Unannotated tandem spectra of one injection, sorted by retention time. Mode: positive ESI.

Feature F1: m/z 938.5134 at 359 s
- dominant, >50%: 938.5132
- minor, 4-15%: 894.5188
- trace, <4%: 189.0753 380.3300 398.3395 734.4448 895.5203 896.5224

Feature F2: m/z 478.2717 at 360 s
- dominant, >50%: 398.3405
- major, 15-50%: 129.0546 399.3433
- minor, 4-15%: 85.0287 111.0449 189.0760 255.0446 380.3316 400.3442
- trace, <4%: 87.0076 98.0969 127.0021 130.0567 147.0620 150.1303 233.0635 381.3363 426.3360 427.3441 458.7508 459.2546

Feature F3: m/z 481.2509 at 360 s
- dominant, >50%: 398.3407
- major, 15-50%: 129.0560 399.3434
- minor, 4-15%: 111.0441 150.1265 189.0740 233.0674 255.0477 364.7231 380.3284 381.3340 400.3468 426.3276 428.7381 437.7495 458.7525 459.2544 481.2516
- trace, <4%: 98.0961 105.0182 130.0666 197.0379 249.0614 331.2323

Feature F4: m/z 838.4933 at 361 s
- dominant, >50%: 838.4946
- trace, <4%: 835.8026

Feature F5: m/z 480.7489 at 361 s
- dominant, >50%: 398.3405
- major, 15-50%: 129.0536 215.0539 399.3430 480.7494
- minor, 4-15%: 84.9590 85.0305 87.0110 98.9751 99.0483 105.0168 111.0440 137.0259 157.0873 201.1734 213.0691 216.0555 222.0265 233.0695 233.1390 255.0455 287.0571 323.6750 396.2321 398.0032 400.3490 426.3364 458.7535 462.2681

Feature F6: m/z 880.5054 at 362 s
- dominant, >50%: 880.5044
- minor, 4-15%: 271.0577 433.1154 725.2020 852.5056 853.5102
- trace, <4%: 85.0289 110.1057 129.0609 167.0697 221.0321 238.1323 271.2068 272.0609 293.0442 293.1022 315.2153 332.0180 350.1606 379.1340 382.9206 413.1023 413.3610 427.4952 434.1057 669.3538 726.2026 747.1964 762.1187 809.4272 854.5149 855.5191 856.2057 870.1791 877.0753 878.4875

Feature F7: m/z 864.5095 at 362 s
- dominant, >50%: 864.5092
- minor, 4-15%: 862.4909
- trace, <4%: 109.1024 115.0889 130.0655 131.0799 136.0773 173.0853 191.1131 201.0521 205.1096 217.1311 245.0766 256.0699 293.1088 306.9496 327.6882 347.6721 361.1734 448.1898 481.2301 543.3283 641.2941 774.3420 787.8120 797.0024 820.2380 836.6994 841.8260 860.0090 860.4930 862.0744

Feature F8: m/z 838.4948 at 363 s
- dominant, >50%: 838.4918
- minor, 4-15%: 85.0305 109.1044 133.0564 136.0710 137.1283 145.0425 147.0737 147.1146 163.0388 167.1185 169.0467 177.1081 178.1230 198.0943 200.1116 201.1254 217.0828 257.0445 259.1399 263.7502 289.2207 295.1104 315.1658 329.1800 336.0735 341.1409 374.1969 442.1889 509.5774 553.8438 575.0533 671.8561 702.4126 713.9316 723.0560

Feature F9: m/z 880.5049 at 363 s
- dominant, >50%: 880.5037
- minor, 4-15%: 86.1064 111.0445 121.0798 147.0746 159.0934 169.1269 205.0954 230.1280 231.1123 271.0582 286.0912 311.0774 319.1245 365.1102 369.2326 382.1933 426.7062 433.6798 451.0677 455.1223 457.1225 467.7089 544.7521 550.0274 616.9478 643.1636 698.7024 725.2011 725.3782 825.4075 852.5001 853.5259 864.0312 867.7231 878.8195

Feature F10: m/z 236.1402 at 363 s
- dominant, >50%: 142.1214
- major, 15-50%: 136.0519 138.0484
- minor, 4-15%: 91.0576 123.1176 124.1115 143.1259
- trace, <4%: 77.0393 85.0653 86.0677 95.0856 97.1009 98.0968 99.1045 100.9971 108.0230 108.0891 116.9672 119.0580 122.1103 137.0544 154.9375 175.9009 180.0821 218.1284 220.1491 236.1406

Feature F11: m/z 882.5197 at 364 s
- dominant, >50%: 882.5209
- minor, 4-15%: 880.5034
- trace, <4%: 87.1056 101.1110 128.0630 136.0780 147.1196 157.1012 178.1549 205.0698 227.1006 229.1307 257.1147 260.1460 271.0650 293.1021 377.1182 411.0398 455.3898 484.3146 569.6781 609.6161 612.3044 615.7484 647.2648 692.1222 700.6275 837.3497 852.4050 852.6837 862.9388 871.7335 877.2966 878.8184 879.8707 880.3972

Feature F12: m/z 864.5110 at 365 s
- dominant, >50%: 864.5095
- major, 15-50%: 116.0697
- minor, 4-15%: 84.0826 96.0478 105.9275 113.0726 114.0992 120.0822 136.0752 137.0771 143.1172 154.0815 157.0425 159.0940 180.1143 187.1440 195.0919 217.1330 223.1122 228.1279 245.1249 263.1319 358.2434 395.1918 406.1405 622.0300 857.6784 858.5812 860.5931 862.5370 862.9213

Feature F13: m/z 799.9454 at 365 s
- dominant, >50%: 185.1638 199.1073 213.1586 227.1007
- major, 15-50%: 86.1000 107.1074 136.0732 169.1295 183.1490 186.1648 189.1249 200.1134 201.1222 219.2120 235.1397 308.1549 310.1384 326.1702 397.2380 623.0772 639.5916 664.6175 718.1310 718.3872 746.4113 746.6720 747.1638 760.1440 792.0762 792.1769
- minor, 4-15%: 87.1019 126.0526 399.2588 671.3359 747.4039

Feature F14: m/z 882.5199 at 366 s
- dominant, >50%: 882.5190
- trace, <4%: 120.0799 129.0562 129.1024 136.0725 136.0989 140.1084 163.0795 169.1237 175.0661 200.1398 212.1428 241.1210 249.1180 263.1468 271.0608 277.0078 291.1006 301.0645 309.1028 363.0011 373.0710 416.3296 420.7553 473.0521 477.9993 489.5314 565.8312 676.1668 718.9240 795.9310 866.4846 873.9490 880.5178 880.7845 880.8815

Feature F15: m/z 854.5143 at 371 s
- dominant, >50%: 852.5081
- major, 15-50%: 854.5140
- minor, 4-15%: 851.4868

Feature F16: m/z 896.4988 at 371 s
- dominant, >50%: 896.4960
- minor, 4-15%: 86.1009 97.0304 116.0705 127.0412 129.0979 136.0849 142.0875 142.1183 185.0759 187.1491 195.1168 233.1056 261.1603 293.1102 349.1604 464.7594 551.2078 558.0022 682.1721 705.5252 715.6433 837.8271 875.3775 894.5221
- trace, <4%: 153.0933 221.1030 297.1052 349.2273 374.1777 429.0629 607.2128 620.9645 644.3087 763.6453 810.7181

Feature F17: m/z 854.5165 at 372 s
- dominant, >50%: 852.5081
- major, 15-50%: 854.5153
- trace, <4%: 116.0710 136.0751 187.1461 217.1310 851.5057

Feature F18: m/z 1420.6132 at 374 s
- dominant, >50%: 1420.6139
- major, 15-50%: 116.0712 245.1285 1414.3229
- minor, 4-15%: 136.0766 187.1438 215.1352 216.1345 217.1331 263.1381 332.1563 360.1905 869.4702 881.4116 1065.7141 1167.1401 1286.2522 1343.9551 1344.2903 1367.2599 1370.9869 1381.3245 1381.5580 1381.9259 1382.2473 1382.5946 1382.6556 1382.9814 1383.6116 1405.9502 1410.9280 1411.2740 1414.6349 1414.9478 1415.6329 1418.2612

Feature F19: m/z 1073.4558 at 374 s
- dominant, >50%: 116.0710
- major, 15-50%: 86.0979 102.0580 117.0756 120.0816 126.0972 129.0985 136.0773 157.0951 159.0925 187.1413 217.1301 245.1280 263.1342 360.1947 995.3937 1000.0916 1042.0227 1042.1909 1042.9390 1059.9681 1064.9585 1065.9615 1066.1996 1066.4397 1069.6486 1070.4451 1070.6904 1070.9406 1071.1887 1071.2189 1071.4464 1071.6965 1073.4419
- minor, 4-15%: 974.1915 1070.1870

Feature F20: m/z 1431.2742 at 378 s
- dominant, >50%: 1431.2815
- major, 15-50%: 86.0969 116.0718 129.1035 136.0762 154.0733 187.1459 197.1245 215.1397 217.1326 245.1288 263.1356 332.1593 360.1896 1166.4480 1323.4786 1343.5939 1392.3070 1392.9102 1406.0009 1410.1677 1424.6014 1424.9327 1425.2432 1425.3163 1425.6355 1426.2678 1427.9307
- minor, 4-15%: 185.0885 187.0930 218.1346 351.3075 637.8498 1378.6477 1394.6661 1421.9408

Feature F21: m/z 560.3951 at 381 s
- dominant, >50%: 560.3932
- minor, 4-15%: 130.0506 171.1133 174.9659 176.9625 178.9758 180.0867 188.0659 188.1259 193.1193 201.1817 203.0473 206.1273 211.1429 237.0869 255.0907 257.0475 259.9566 280.9653 307.6709 323.1828 324.1952 329.1545 340.1462 341.6587 359.1770 366.8788 375.1011 393.2412 398.0822 406.0800 429.9692 465.1192 477.7466 519.8076 558.6454

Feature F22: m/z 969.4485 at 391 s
- dominant, >50%: 969.4499
- minor, 4-15%: 86.1045 99.1175 120.0820 126.0548 127.0406 128.0449 145.0498 146.0417 147.0584 159.0746 163.0584 165.1656 170.0979 189.1664 213.1661 217.1431 263.2418 281.2455 282.2604 325.1097 326.1046 366.2013 375.1128 383.0254 402.3304 493.2995 623.6526 672.1805 770.6666 821.6925 829.3763 916.4092 924.0212 936.6600 966.5150

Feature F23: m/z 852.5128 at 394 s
- dominant, >50%: 852.5070
- minor, 4-15%: 86.0982 86.9943 97.0421 116.0697 120.0814 136.0744 189.0892 505.2417 784.3053 828.1400
- trace, <4%: 110.0744 119.0540 129.1048 137.0864 141.1458 143.1226 157.0424 177.0525 183.1522 240.1400 276.1007 311.1580 311.1966 361.1922 369.1866 449.1946 625.3173 732.3242 817.6679 818.3617 842.5413 846.9783 847.9752 849.0582 850.5074

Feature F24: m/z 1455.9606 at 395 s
- dominant, >50%: 1455.9574
- major, 15-50%: 102.0569 116.0701 120.0802 136.0725 187.1416 215.1524 229.1527 447.2204 704.1630 1201.2344 1222.3171 1289.9417 1380.2347 1402.7900 1417.2860 1418.6058 1423.7344 1429.0128 1449.6720 1451.3218
- minor, 4-15%: 189.0834 365.1177 738.2495 1097.8600 1116.1519 1118.2452 1212.4381 1379.5524 1380.3372 1406.0488 1406.2699 1408.4406 1411.9252 1417.9485 1419.0162

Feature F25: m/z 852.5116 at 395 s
- dominant, >50%: 852.5092
- minor, 4-15%: 116.0685 120.0797 136.0753 143.1186 171.1098 187.1433
- trace, <4%: 86.0972 102.0573 103.0565 117.0811 130.0643 167.0928 170.1342 173.1098 189.1145 263.1389 265.1275 299.1512 340.7003 419.1048 451.7562 484.2136 505.2461 525.0888 808.0253 809.4163 824.2880 829.5425 841.6584 849.9449 850.5156

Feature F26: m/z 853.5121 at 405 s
- dominant, >50%: 853.5121
- major, 15-50%: 86.0998 109.1002 116.0688 120.0793 159.0872 165.0940
- minor, 4-15%: 84.0669 111.0779 120.0515 126.0905 129.1023 130.0869 185.0932 185.1326 186.1431 200.1368 217.1395 223.1060 231.1001 247.9892 255.0685 265.1857 368.1329 368.1596 381.9443 388.1479 601.6495 613.3031 667.8726 724.1199 736.0090 777.5152 825.0700 834.6240 843.7592

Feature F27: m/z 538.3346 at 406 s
- dominant, >50%: 338.2314 538.3364
- major, 15-50%: 123.1149 298.1983 338.0190 339.2403 342.9815 364.2526
- minor, 4-15%: 84.0778 101.0209 102.0870 124.9988 129.0966 144.0161 149.0099 153.1350 175.9931 194.9445 195.1500 286.9526 297.0741 297.1872 298.9861 299.9598 315.9709 318.8651 333.2491 338.2822 340.2305 341.1255 353.0049 354.3024 454.9185 473.2462 500.5730 509.1686

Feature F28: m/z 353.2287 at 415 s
- dominant, >50%: 353.2284
- major, 15-50%: 229.0719 231.1483
- minor, 4-15%: 82.0266 116.0592 117.0358 124.1222 132.9966 145.0237 145.0463 163.0311 167.0232 169.9940 181.0405 183.0310 190.9178 194.9888 195.0943 197.0572 202.0455 204.9727 215.0221 227.0494 227.9881 228.9719 230.0750 230.1412 230.7706 247.0757 251.0545 258.1771 267.0961 273.1021 310.8632 336.8500 351.2139

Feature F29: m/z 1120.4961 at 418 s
- dominant, >50%: 116.0714
- major, 15-50%: 86.0982 120.0822 136.0755 171.1130 187.1446 229.1539 237.1222 1120.4973
- minor, 4-15%: 117.0708 129.1015 137.0799 143.1193 147.0848 169.1759 184.1140 205.1180 228.1400 254.1473 255.2096 284.1343 287.1413 449.1832 1020.4409 1048.4698 1052.7406 1061.4248 1075.7501 1081.9611 1084.4598 1092.2361 1092.4916 1116.0052 1116.4858 1117.2524 1118.3198

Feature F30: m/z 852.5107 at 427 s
- dominant, >50%: 852.5093
- major, 15-50%: 120.0806
- minor, 4-15%: 84.0450 86.0990 110.0743 117.0724 129.1023 136.0789 165.0684 185.1353 199.0861 203.0105 217.1353 231.1575 250.0883 351.2464 409.1710 411.1442 449.1775 490.2129 536.2093 577.3007 611.0695 635.9573 644.0122 687.3433 705.3820 705.9525 728.3099 743.9000 751.4246 765.4370 792.6853 801.3693 801.7971 837.8724

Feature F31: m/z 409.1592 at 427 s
- dominant, >50%: 409.1593
- minor, 4-15%: 83.0491 84.0797 121.0972 122.9664 128.8922 129.0977 137.9420 140.9851 155.9702 168.0527 180.9603 188.9996 204.9899 208.9832 214.9581 218.9675 221.9610 226.9416 233.0386 239.0350 245.1319 265.0205 269.1603 275.0509 277.1720 282.9886 286.8953 293.0609 314.0123 323.2374 354.2126 357.2239 363.2885 367.1606 384.1468

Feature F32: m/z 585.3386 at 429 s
- dominant, >50%: 123.1152 216.1216 371.2180
- major, 15-50%: 159.0639 202.1064 228.1278 324.2134 331.1908 372.2157 585.3347
- minor, 4-15%: 81.0750 110.0764 111.0444 124.1178 159.0980 163.9463 170.1133 203.1153 204.1190 217.1232 218.1302 242.1381 272.1829 284.1772 284.2040 298.1962 325.2265 327.1914 329.1677 335.9785 337.1311 386.1837 397.2310 409.1602 449.9616 538.3447

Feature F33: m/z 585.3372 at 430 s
- dominant, >50%: 216.1225
- major, 15-50%: 217.1232 585.3403
- minor, 4-15%: 84.0468 99.0489 115.0386 121.9586 123.1203 147.1250 159.0677 171.9595 176.0897 189.1772 202.1059 218.1314 242.1391 259.2196 288.9566 298.2035 309.9558 324.2183 353.9355 371.2214 372.2212 558.0170 559.0055
- trace, <4%: 109.1043 124.0403 130.1095 246.0110 274.9650 292.9893 335.2025 363.7698 391.1186 398.3385

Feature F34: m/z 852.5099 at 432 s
- dominant, >50%: 852.5129
- minor, 4-15%: 125.1122 143.1209 153.0637 159.0947 167.0593 174.1410 176.0591 185.0460 189.1090 189.1691 211.1822 231.0729 232.0986 261.1505 275.0114 283.9025 284.1538 290.1037 315.0138 336.1645 442.8955 490.5212 521.8723 658.9410 667.2869 677.5006 680.9362 699.8008 754.3872 770.1422 772.4338 785.6531 810.9836 815.9799 848.8900

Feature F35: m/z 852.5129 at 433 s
- dominant, >50%: 852.5118
- major, 15-50%: 136.0765
- minor, 4-15%: 120.0780 152.1475 157.1071 172.1265 187.1427 217.1383 258.0334 279.8831 324.1415 346.9864 423.9543 425.1753 434.2677 437.7677 438.1963 489.9885 511.9631 539.1047 583.1583 584.0181 591.7413 598.6343 602.8156 616.5375 640.8909 649.8973 710.2329 727.0120 736.8344 788.7549 823.5571 835.1064

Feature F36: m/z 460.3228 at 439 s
- dominant, >50%: 280.2625
- major, 15-50%: 262.2541 281.2667
- minor, 4-15%: 81.0374 84.0468 85.0303 87.0480 96.1002 105.0716 109.0316 109.1060 112.1176 115.9671 121.0950 126.1060 137.8275 140.9969 175.1200 208.2049 228.9859 234.2207 245.2319 247.2444 250.2536 264.2708 264.9265 269.9306 297.1665 298.2849 300.1043 302.1953 311.9228 322.2826 330.0098 358.2805 442.3149

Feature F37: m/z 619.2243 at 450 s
- dominant, >50%: 540.0046
- major, 15-50%: 393.9709 413.9738 455.9871 475.9930 477.9895 558.0164
- minor, 4-15%: 125.9891 208.9637 247.9343 267.9374 269.9360 269.9980 285.9517 287.9466 290.9264 291.9389 309.9521 329.9541 331.9532 333.9460 349.9688 351.9612 353.9566 371.9694 375.9610 395.9584 415.9705 416.9573 456.9843 457.9822 478.9922 541.0084
- trace, <4%: 274.9339 373.9635 411.9808

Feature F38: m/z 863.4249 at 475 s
- dominant, >50%: 863.4207
- minor, 4-15%: 85.0322 359.1634 440.1968
- trace, <4%: 107.0887 115.9585 129.1067 136.0743 164.0629 175.1473 191.1156 203.0783 227.1782 278.0929 309.1966 323.9945 351.8587 357.2951 404.2427 440.6910 496.1117 527.5651 539.3220 540.3117 545.5359 556.1993 595.2721 601.2784 634.5588 641.3536 689.0591 701.3613 710.7412 790.5367 859.9903 860.8982

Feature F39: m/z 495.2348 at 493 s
- dominant, >50%: 495.2365
- major, 15-50%: 409.1600
- minor, 4-15%: 97.0265 105.0657 110.0745 112.0420 119.0450 149.0111 152.0717 158.9294 161.0217 165.0329 169.0546 171.0745 191.0390 197.9601 198.9124 212.1399 212.9429 217.0331 229.0104 229.0736 245.1047 255.1355 292.9932 297.1430 312.9742 352.0086 363.9639 365.9619 371.7511 373.7896 375.1693 391.1705 399.7864 411.1649

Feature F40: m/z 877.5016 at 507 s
- dominant, >50%: 877.5065
- minor, 4-15%: 117.9930 119.0472 144.0305 149.0076 159.0948 175.0344 177.1082 204.0836 225.1959 240.9079 260.0915 262.9984 280.1795 351.1845 400.9918 431.0793 448.1040 456.1708 463.2647 472.1183 474.9567 483.9820 528.2192 605.8124 607.4677 622.0254 643.9960 648.8997 668.3870 717.8259 750.4173 769.9608 835.2968 871.2000 873.5608

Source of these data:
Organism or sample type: Solanum tuberosum
Mass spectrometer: maXis Impact
Study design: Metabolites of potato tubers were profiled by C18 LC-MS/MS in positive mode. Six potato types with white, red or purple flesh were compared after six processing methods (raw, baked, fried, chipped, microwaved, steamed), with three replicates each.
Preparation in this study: Potato samples processed by six cooking methods, extracted, 5 ul injected on C18 reversed-phase UHPLC, Bruker maXis Impact, positive-mode LC-MS/MS.
Sample: material: potato tuber; strain: All Red; flesh color: Red; method: C18 reversed-phase, positive polarity, maXis Impact; treatment: raw (unprocessed)
Title: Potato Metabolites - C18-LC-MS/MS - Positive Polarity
